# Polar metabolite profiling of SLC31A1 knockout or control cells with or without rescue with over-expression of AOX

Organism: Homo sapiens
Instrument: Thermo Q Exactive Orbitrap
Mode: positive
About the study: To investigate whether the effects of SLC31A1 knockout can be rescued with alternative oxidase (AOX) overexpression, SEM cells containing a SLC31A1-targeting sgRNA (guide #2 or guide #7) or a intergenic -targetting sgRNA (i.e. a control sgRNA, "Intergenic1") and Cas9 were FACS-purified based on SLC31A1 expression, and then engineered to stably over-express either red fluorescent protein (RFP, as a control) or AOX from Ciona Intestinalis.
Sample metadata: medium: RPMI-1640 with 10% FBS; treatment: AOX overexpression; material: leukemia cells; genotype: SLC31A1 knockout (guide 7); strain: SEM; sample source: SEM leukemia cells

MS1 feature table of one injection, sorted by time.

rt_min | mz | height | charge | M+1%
18.30 | 630.780 | 1.9e5 | - | -
18.30 | 546.803 | 1.9e5 | - | -
18.30 | 608.776 | 1.7e5 | - | -
18.30 | 652.763 | 1.7e5 | - | -
18.30 | 816.781 | 1.3e5 | - | -
18.30 | 838.758 | 1.2e5 | - | -
18.30 | 754.776 | 1.1e5 | - | -
18.30 | 776.758 | 1.1e5 | - | -
18.30 | 922.746 | 1.1e5 | - | -
18.30 | 984.745 | 1.1e5 | - | -
18.30 | 710.815 | 1.1e5 | - | -
18.30 | 944.722 | 9.7e4 | - | -
18.30 | 900.763 | 9.5e4 | - | -
18.30 | 374.891 | 8.3e4 | - | -
18.30 | 820.728 | 7.8e4 | - | -
18.30 | 144.880 | 7.2e4 | - | -
18.30 | 202.180 | 5.9e4 | - | -
18.30 | 185.923 | 4.9e4 | - | -
18.30 | 888.737 | 4.9e4 | - | -
18.30 | 270.900 | 4.3e4 | - | -
18.30 | 226.911 | 3.9e4 | - | -
18.30 | 296.131 | 3.6e4 | - | -
18.30 | 159.113 | 3.6e4 | - | -
18.30 | 144.066 | 3.3e4 | - | -
18.30 | 926.694 | 2.9e4 | - | -
18.32 | 228.910 | 3.0e5 | - | -
18.32 | 524.820 | 2.8e5 | - | -
18.32 | 123.055 | 2.3e5 | - | -
18.32 | 648.818 | 2.0e5 | - | -
18.32 | 330.876 | 1.9e5 | - | -
18.32 | 736.745 | 1.1e5 | - | -
18.32 | 832.755 | 7.5e4 | - | -
18.32 | 916.737 | 6.0e4 | - | -
18.32 | 752.716 | 5.4e4 | - | -
18.32 | 124.039 | 4.1e4 | - | -
18.32 | 414.005 | 4.1e4 | - | -
18.35 | 144.921 | 2.2e5 | - | -
18.35 | 584.756 | 1.9e5 | - | -
18.35 | 144.933 | 1.8e5 | - | -
18.35 | 144.932 | 1.5e5 | - | -
18.35 | 686.771 | 1.5e5 | - | -
18.35 | 730.737 | 1.0e5 | - | -
18.35 | 562.774 | 1.0e5 | - | -
18.35 | 708.754 | 9.0e4 | - | -
18.35 | 144.973 | 8.7e4 | - | -
18.35 | 854.732 | 8.7e4 | - | -
18.35 | 814.718 | 8.6e4 | - | -
18.35 | 770.751 | 8.6e4 | - | -
18.35 | 144.138 | 4.5e4 | - | -
18.35 | 314.890 | 4.3e4 | - | -
18.35 | 307.861 | 4.3e4 | - | -
18.35 | 836.697 | 3.5e4 | - | -
18.37 | 186.918 | 2.7e5 | - | -
18.37 | 518.786 | 2.2e5 | - | -
18.37 | 558.828 | 1.8e5 | - | -
18.37 | 580.811 | 1.4e5 | - | -
18.37 | 602.794 | 1.2e5 | - | -
18.37 | 668.738 | 1.2e5 | - | -
18.37 | 624.772 | 1.1e5 | - | -
18.37 | 748.768 | 9.2e4 | - | -
18.37 | 414.819 | 8.1e4 | - | -
18.37 | 290.910 | 7.4e4 | - | -
18.37 | 346.849 | 7.2e4 | - | -
18.37 | 726.788 | 6.1e4 | - | -
18.37 | 938.721 | 5.9e4 | - | -
18.37 | 642.807 | 5.5e4 | - | -
18.37 | 147.169 | 5.3e4 | - | -
18.37 | 452.321 | 5.2e4 | - | -
18.37 | 796.681 | 4.9e4 | - | -
18.37 | 452.814 | 4.2e4 | - | -
18.37 | 434.333 | 3.8e4 | - | -
18.37 | 626.747 | 3.6e4 | - | -
18.37 | 429.238 | 3.2e4 | - | -
18.37 | 328.880 | 3.0e4 | - | -
18.40 | 74.096 | 3.7e5 | - | -
18.40 | 123.055 | 2.4e5 | - | -
18.40 | 144.922 | 2.3e5 | - | -
18.40 | 456.811 | 1.8e5 | - | -
18.40 | 518.812 | 1.4e5 | - | -
18.40 | 664.792 | 1.3e5 | - | -
18.40 | 540.795 | 1.2e5 | - | -
18.40 | 646.755 | 1.1e5 | - | -
18.40 | 690.716 | 8.6e4 | - | -
18.40 | 144.881 | 8.2e4 | - | -
18.40 | 624.746 | 7.4e4 | - | -
18.40 | 352.844 | 6.1e4 | - | -
18.40 | 138.055 | 3.8e4 | - | -
18.40 | 138.920 | 3.8e4 | - | -
18.40 | 115.123 | 3.2e4 | - | -
18.40 | 153.091 | 3.1e4 | - | -
18.40 | 167.034 | 2.4e4 | - | -
18.40 | 874.653 | 2.3e4 | - | -
18.42 | 434.829 | 2.2e5 | - | -
18.42 | 496.830 | 2.0e5 | - | -
18.42 | 226.180 | 1.1e5 | - | -
18.42 | 284.876 | 1.1e5 | - | -
18.42 | 163.133 | 1.1e5 | - | -
18.42 | 662.730 | 9.1e4 | - | -
18.42 | 160.894 | 7.3e4 | - | -
18.42 | 155.045 | 5.6e4 | - | -
18.42 | 520.811 | 3.9e4 | - | -
18.42 | 498.829 | 3.8e4 | - | -
18.42 | 230.140 | 3.5e4 | - | -
18.42 | 186.924 | 3.5e4 | - | -
18.42 | 178.036 | 3.1e4 | - | -
18.42 | 536.759 | 3.1e4 | - | -
18.42 | 152.071 | 2.8e4 | - | -
18.45 | 202.892 | 2.1e5 | - | -
18.45 | 144.923 | 2.0e5 | - | -
18.45 | 244.883 | 1.4e5 | - | -
18.45 | 240.886 | 1.2e5 | - | -
18.45 | 160.897 | 1.0e5 | - | -
18.45 | 196.938 | 1.0e5 | - | -
18.45 | 702.745 | 9.9e4 | - | -
18.45 | 680.762 | 9.8e4 | - | -
18.45 | 574.803 | 9.0e4 | - | -
18.45 | 700.682 | 6.1e4 | - | -
18.45 | 496.766 | 5.4e4 | - | -
18.45 | 733.746 | 4.4e4 | - | -
18.45 | 222.917 | 4.4e4 | - | -
18.45 | 520.784 | 3.8e4 | - | -
18.45 | 474.847 | 3.6e4 | - | -
18.45 | 466.776 | 3.5e4 | - | -
18.45 | 768.689 | 3.4e4 | - | -
18.45 | 247.166 | 3.1e4 | - | -
18.45 | 602.730 | 3.0e4 | - | -
18.45 | 222.112 | 3.0e4 | - | -
18.45 | 126.128 | 2.8e4 | - | -
18.45 | 474.783 | 2.8e4 | - | -
18.47 | 308.855 | 2.9e5 | - | -
18.47 | 80.954 | 2.0e5 | - | -
18.47 | 412.846 | 1.5e5 | - | -
18.47 | 96.928 | 1.4e5 | - | -
18.47 | 450.803 | 1.1e5 | - | -
18.47 | 600.731 | 1.1e5 | - | -
18.47 | 430.793 | 8.1e4 | - | -
18.47 | 578.749 | 7.7e4 | - | -
18.47 | 724.728 | 7.0e4 | - | -
18.47 | 550.735 | 6.3e4 | - | -
18.47 | 612.755 | 5.2e4 | - | -
18.47 | 802.701 | 4.4e4 | - | -
18.47 | 762.680 | 4.3e4 | - | -
18.47 | 155.082 | 3.7e4 | - | -
18.47 | 444.794 | 2.6e4 | - | -
18.47 | 425.287 | 2.4e4 | - | -
18.50 | 494.768 | 2.3e5 | - | -
18.50 | 328.865 | 2.1e5 | - | -
18.50 | 298.813 | 1.3e5 | - | -
18.50 | 324.829 | 1.3e5 | - | -
18.50 | 534.761 | 1.1e5 | - | -
18.50 | 510.741 | 1.0e5 | - | -
18.50 | 512.804 | 1.0e5 | - | -
18.50 | 390.801 | 8.9e4 | - | -
18.50 | 596.786 | 8.0e4 | - | -
18.50 | 534.786 | 8.0e4 | - | -
18.50 | 420.331 | 7.4e4 | - | -
18.50 | 260.858 | 7.3e4 | - | -
18.50 | 160.895 | 7.0e4 | - | -
18.50 | 164.898 | 6.0e4 | - | -
18.50 | 786.726 | 5.9e4 | - | -
18.50 | 640.720 | 5.7e4 | - | -
18.50 | 886.682 | 4.1e4 | - | -
18.50 | 512.739 | 3.6e4 | - | -
18.50 | 590.776 | 3.6e4 | - | -
18.50 | 306.883 | 3.5e4 | - | -
18.50 | 250.051 | 3.4e4 | - | -
18.50 | 970.659 | 3.2e4 | - | -
18.50 | 446.767 | 3.1e4 | - | -
18.50 | 309.227 | 2.9e4 | - | -
18.50 | 458.810 | 2.8e4 | - | -
18.50 | 184.074 | 2.7e4 | - | -
18.50 | 683.766 | 2.7e4 | - | -
18.50 | 828.719 | 2.6e4 | - | -
18.50 | 246.882 | 2.4e4 | - | -
18.52 | 178.873 | 3.0e5 | - | -
18.52 | 428.795 | 3.0e5 | - | -
18.52 | 216.868 | 2.3e5 | - | -
18.52 | 366.820 | 1.6e5 | - | -
18.52 | 172.153 | 1.2e5 | - | -
18.52 | 472.785 | 1.1e5 | - | -
18.52 | 444.769 | 9.3e4 | - | -
18.52 | 344.839 | 8.3e4 | - | -
18.52 | 556.765 | 7.9e4 | - | -
18.52 | 640.747 | 7.4e4 | - | -
18.52 | 618.764 | 7.3e4 | - | -
18.52 | 428.819 | 6.6e4 | - | -
18.52 | 157.134 | 5.8e4 | - | -
18.52 | 696.736 | 5.1e4 | - | -
18.52 | 160.060 | 5.0e4 | - | -
18.52 | 300.811 | 4.5e4 | - | -
18.52 | 368.818 | 4.1e4 | - | -
18.52 | 488.759 | 4.0e4 | - | -
18.52 | 634.738 | 3.5e4 | - | -
18.52 | 159.186 | 3.5e4 | - | -
18.52 | 514.803 | 2.6e4 | - | -
18.55 | 338.805 | 1.1e5 | - | -
18.55 | 195.123 | 9.7e4 | - | -
18.55 | 404.776 | 9.4e4 | - | -
18.55 | 188.092 | 9.4e4 | - | -
18.55 | 160.908 | 6.0e4 | - | -
18.55 | 718.719 | 5.9e4 | - | -
18.55 | 382.794 | 5.7e4 | - | -
18.55 | 684.708 | 5.4e4 | - | -
18.55 | 313.143 | 5.2e4 | - | -
18.55 | 550.761 | 4.8e4 | - | -
18.55 | 202.918 | 4.4e4 | - | -
18.55 | 740.702 | 4.0e4 | - | -
18.55 | 656.721 | 3.6e4 | - | -
18.55 | 526.716 | 3.5e4 | - | -
18.55 | 371.314 | 3.4e4 | - | -
18.55 | 852.671 | 3.3e4 | - | -
18.55 | 160.847 | 3.2e4 | - | -
18.55 | 172.116 | 3.0e4 | - | -
18.55 | 948.682 | 2.8e4 | - | -
18.55 | 414.845 | 2.6e4 | - | -
18.55 | 632.676 | 2.3e4 | - | -
18.57 | 132.066 | 3.4e5 | - | -
18.57 | 616.701 | 7.0e4 | - | -
18.57 | 218.866 | 5.5e4 | - | -
18.57 | 706.690 | 5.1e4 | - | -
18.57 | 746.712 | 5.0e4 | - | -
18.57 | 528.779 | 3.3e4 | - | -
18.57 | 780.710 | 3.3e4 | - | -
18.57 | 180.871 | 2.4e4 | - | -
18.57 | 147.055 | 2.3e4 | - | -
18.60 | 148.061 | 5.9e4 | - | -
18.60 | 156.945 | 5.6e4 | - | -
18.60 | 678.699 | 5.2e4 | - | -
18.60 | 195.088 | 4.3e4 | - | -
18.60 | 722.665 | 4.2e4 | - | -
18.60 | 594.723 | 3.4e4 | - | -
18.60 | 129.102 | 3.4e4 | - | -
18.60 | 269.099 | 3.2e4 | - | -
18.60 | 100.076 | 2.9e4 | - | -
18.60 | 110.060 | 2.8e4 | - | -
18.60 | 139.087 | 2.4e4 | - | -
18.63 | 146.932 | 9.4e4 | - | -
18.63 | 251.000 | 2.5e4 | - | -
18.65 | 208.061 | 4.0e4 | - | -
18.65 | 858.680 | 2.8e4 | - | -
18.65 | 179.064 | 2.7e4 | - | -
18.65 | 755.724 | 2.5e4 | - | -
18.68 | 239.149 | 4.3e4 | - | -
18.68 | 775.733 | 2.9e4 | - | -
18.70 | 876.715 | 3.0e4 | - | -
18.75 | 158.165 | 4.4e4 | - | -
18.75 | 394.851 | 3.0e4 | - | -
18.75 | 801.753 | 2.6e4 | - | -
18.78 | 161.165 | 3.1e4 | - | -
18.78 | 762.764 | 2.4e4 | - | -
18.78 | 904.715 | 2.3e4 | - | -
18.81 | 709.785 | 3.2e4 | - | -
18.81 | 846.747 | 2.6e4 | - | -
18.81 | 751.773 | 2.5e4 | - | -
18.81 | 960.698 | 2.3e4 | - | -
18.83 | 228.196 | 1.1e5 | - | -
18.83 | 692.779 | 8.6e4 | - | -
18.86 | 146.081 | 1.2e5 | - | -
18.86 | 636.791 | 5.5e4 | - | -
18.86 | 162.076 | 3.0e4 | - | -
18.86 | 250.988 | 2.7e4 | - | -
18.86 | 700.765 | 2.6e4 | - | -
18.86 | 809.739 | 2.5e4 | - | -
18.86 | 134.081 | 2.3e4 | - | -
18.88 | 720.773 | 4.0e4 | - | -
18.88 | 128.916 | 2.9e4 | - | -
18.88 | 464.817 | 2.7e4 | - | -
18.88 | 610.860 | 2.6e4 | - | -
18.88 | 860.742 | 2.4e4 | - | -
18.88 | 714.734 | 2.4e4 | - | -
18.91 | 674.741 | 6.8e4 | - | -
18.91 | 820.729 | 4.2e4 | - | -
18.91 | 804.755 | 3.6e4 | - | -
18.91 | 712.789 | 2.7e4 | - | -
18.91 | 239.128 | 2.5e4 | - | -
18.91 | 352.899 | 2.4e4 | - | -
18.91 | 280.136 | 2.4e4 | - | -
18.91 | 165.113 | 2.3e4 | - | -
18.91 | 968.769 | 2.3e4 | - | -
18.94 | 104.071 | 8.4e4 | - | -
18.94 | 592.827 | 7.4e4 | - | -
18.94 | 592.802 | 5.5e4 | - | -
18.94 | 922.747 | 4.8e4 | - | -
18.94 | 96.044 | 3.8e4 | - | -
18.94 | 782.770 | 3.7e4 | - | -
18.94 | 420.866 | 3.4e4 | - | -
18.94 | 906.771 | 3.1e4 | - | -
18.94 | 842.703 | 2.7e4 | - | -
18.96 | 486.838 | 1.8e5 | - | -
18.96 | 658.772 | 5.4e4 | - | -
18.96 | 160.016 | 3.5e4 | - | -
18.96 | 358.891 | 3.0e4 | - | -
18.96 | 354.894 | 2.9e4 | - | -
18.96 | 742.758 | 2.4e4 | - | -
18.99 | 446.845 | 3.5e5 | 1 | 6
18.99 | 424.863 | 1.7e5 | - | -
18.99 | 530.830 | 6.6e4 | - | -
18.99 | 676.804 | 6.4e4 | - | -
18.99 | 614.806 | 5.6e4 | - | -
18.99 | 838.758 | 4.7e4 | - | -
18.99 | 984.746 | 3.1e4 | - | -
18.99 | 341.884 | 3.0e4 | - | -
18.99 | 776.760 | 2.9e4 | - | -
18.99 | 167.107 | 2.9e4 | - | -
18.99 | 205.086 | 2.7e4 | - | -
19.01 | 552.812 | 1.4e5 | - | -
19.01 | 486.864 | 1.2e5 | - | -
19.01 | 570.845 | 1.0e5 | - | -
19.01 | 632.843 | 7.2e4 | - | -
19.01 | 654.826 | 7.1e4 | - | -
19.01 | 716.825 | 5.5e4 | - | -
19.01 | 698.788 | 5.5e4 | - | -
19.01 | 800.807 | 4.0e4 | - | -
19.01 | 146.980 | 3.9e4 | - | -
19.01 | 738.808 | 3.5e4 | - | -
19.01 | 900.763 | 3.5e4 | - | -
19.01 | 694.841 | 3.0e4 | - | -
19.01 | 884.788 | 2.8e4 | - | -
19.01 | 312.907 | 2.8e4 | - | -
19.01 | 160.097 | 2.7e4 | - | -
19.01 | 822.789 | 2.7e4 | - | -
19.01 | 944.723 | 2.6e4 | - | -
19.01 | 211.097 | 2.5e4 | - | -
19.01 | 130.142 | 2.4e4 | - | -
19.04 | 508.846 | 7.9e4 | - | -
19.04 | 143.082 | 3.5e4 | - | -
19.04 | 378.878 | 3.2e4 | - | -
19.04 | 142.086 | 2.4e4 | - | -
19.07 | 156.138 | 2.9e4 | - | -
19.07 | 202.108 | 2.3e4 | - | -
19.12 | 172.133 | 8.9e4 | - | -
19.12 | 398.871 | 3.1e4 | - | -
19.14 | 144.982 | 1.3e5 | - | -
19.17 | 464.843 | 2.5e4 | - | -
19.20 | 208.154 | 5.3e4 | - | -
19.22 | 118.086 | 3.3e5 | - | -
19.22 | 129.139 | 2.1e5 | - | -
19.22 | 112.112 | 3.5e4 | - | -
19.22 | 358.879 | 3.0e4 | - | -
19.27 | 480.818 | 2.9e4 | - | -
19.27 | 188.129 | 2.6e4 | - | -
19.27 | 306.902 | 2.5e4 | - | -
19.27 | 388.850 | 2.3e4 | - | -
19.35 | 168.123 | 2.6e4 | - | -
19.40 | 214.091 | 2.9e4 | - | -
19.43 | 308.882 | 3.9e4 | - | -
19.43 | 414.846 | 3.3e4 | - | -
19.43 | 404.824 | 2.6e4 | - | -
19.46 | 322.831 | 4.8e4 | - | -
19.46 | 155.107 | 2.6e4 | - | -
19.46 | 390.828 | 2.4e4 | - | -
19.48 | 282.839 | 4.9e4 | - | -
19.48 | 374.853 | 3.2e4 | - | -
19.56 | 292.908 | 4.8e4 | - | -
19.56 | 242.910 | 3.8e4 | - | -
19.56 | 202.934 | 2.5e4 | - | -
19.59 | 74.096 | 2.8e5 | - | -
19.59 | 234.922 | 2.8e4 | - | -
19.61 | 322.878 | 3.2e4 | - | -
19.61 | 382.843 | 2.7e4 | - | -
19.64 | 284.920 | 2.9e4 | - | -
19.64 | 466.826 | 2.4e4 | - | -
19.66 | 416.830 | 2.4e4 | - | -
19.69 | 338.852 | 2.9e4 | - | -
19.72 | 218.949 | 1.0e5 | - | -
19.72 | 312.900 | 6.2e4 | - | -
19.72 | 394.846 | 2.6e4 | - | -
19.72 | 268.894 | 2.5e4 | - | -
19.72 | 200.088 | 2.3e4 | - | -
19.74 | 202.918 | 4.8e4 | - | -
19.74 | 460.821 | 3.2e4 | - | -
19.77 | 102.013 | 2.9e4 | - | -
19.77 | 360.864 | 2.8e4 | - | -
19.80 | 438.839 | 6.2e4 | - | -
19.80 | 528.829 | 2.4e4 | - | -
19.80 | 161.999 | 2.3e4 | - | -
19.82 | 161.050 | 3.0e5 | - | -
19.82 | 186.944 | 1.0e5 | 1 | 13
19.82 | 219.983 | 5.5e4 | - | -
19.82 | 241.155 | 4.0e4 | - | -
19.82 | 340.915 | 3.0e4 | - | -
19.82 | 125.038 | 2.8e4 | - | -
19.85 | 143.040 | 2.8e5 | - | -
19.85 | 202.922 | 3.9e4 | - | -
19.85 | 266.915 | 2.8e4 | - | -
19.85 | 194.085 | 2.8e4 | - | -
19.87 | 239.139 | 1.8e5 | 1 | 15
19.87 | 137.050 | 8.7e4 | - | -
19.87 | 362.897 | 7.6e4 | - | -
19.87 | 226.937 | 7.3e4 | - | -
19.87 | 300.896 | 4.9e4 | - | -
19.87 | 240.931 | 3.2e4 | - | -
19.87 | 120.024 | 2.8e4 | - | -
19.87 | 440.874 | 2.7e4 | - | -
19.87 | 316.870 | 2.6e4 | - | -
19.90 | 197.017 | 1.4e5 | - | -
19.90 | 378.872 | 7.7e4 | - | -
19.90 | 203.956 | 2.6e4 | - | -
19.93 | 164.067 | 2.9e5 | - | -
19.93 | 123.040 | 1.7e5 | - | -
